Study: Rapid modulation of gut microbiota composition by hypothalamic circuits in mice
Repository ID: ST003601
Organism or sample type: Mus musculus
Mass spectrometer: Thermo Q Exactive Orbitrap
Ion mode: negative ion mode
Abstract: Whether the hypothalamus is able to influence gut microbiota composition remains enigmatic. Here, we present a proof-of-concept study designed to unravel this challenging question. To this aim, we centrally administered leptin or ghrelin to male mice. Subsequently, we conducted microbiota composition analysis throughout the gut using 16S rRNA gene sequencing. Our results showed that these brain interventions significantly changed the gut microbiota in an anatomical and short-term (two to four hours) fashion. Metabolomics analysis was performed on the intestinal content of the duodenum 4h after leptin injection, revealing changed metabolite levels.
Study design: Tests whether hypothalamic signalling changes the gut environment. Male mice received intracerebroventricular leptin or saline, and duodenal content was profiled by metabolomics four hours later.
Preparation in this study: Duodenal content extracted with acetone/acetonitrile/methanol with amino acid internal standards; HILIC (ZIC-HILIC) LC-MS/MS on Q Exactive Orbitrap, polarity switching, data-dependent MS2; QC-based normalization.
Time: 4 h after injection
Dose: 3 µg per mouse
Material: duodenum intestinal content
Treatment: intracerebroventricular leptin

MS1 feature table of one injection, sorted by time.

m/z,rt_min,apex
151.062,18.71,3.7e4
178.921,18.71,3.5e4
238.932,18.71,2.9e4
172.987,18.76,2.7e4
185.846,18.81,3.6e4
171.079,18.87,6.3e4
237.950,18.87,4.9e4
135.922,18.87,3.1e4
232.131,18.92,4.3e5
91.012,18.92,1.8e5
243.062,18.92,5.3e4
116.908,18.92,4.7e4
376.279,18.92,3.4e4
187.943,18.98,3.4e4
185.058,18.98,3.0e4
118.024,18.98,3.0e4
105.020,19.03,6.3e5
91.028,19.03,4.7e5
102.021,19.03,2.4e5
116.037,19.03,1.8e5
90.986,19.03,1.1e5
91.023,19.03,1.0e5
235.926,19.03,5.6e4
295.228,19.03,4.5e4
114.021,19.03,3.8e4
163.041,19.03,3.7e4
316.948,19.03,3.2e4
173.083,19.03,2.8e4
666.163,19.03,2.5e4
188.862,19.08,1.3e5
181.073,19.08,5.6e4
143.072,19.08,2.8e4
91.028,19.14,4.4e5
68.996,19.14,3.4e5
130.931,19.14,1.4e5
265.950,19.14,5.6e4
92.929,19.14,5.5e4
343.894,19.14,4.4e4
141.032,19.14,4.3e4
69.009,19.14,4.2e4
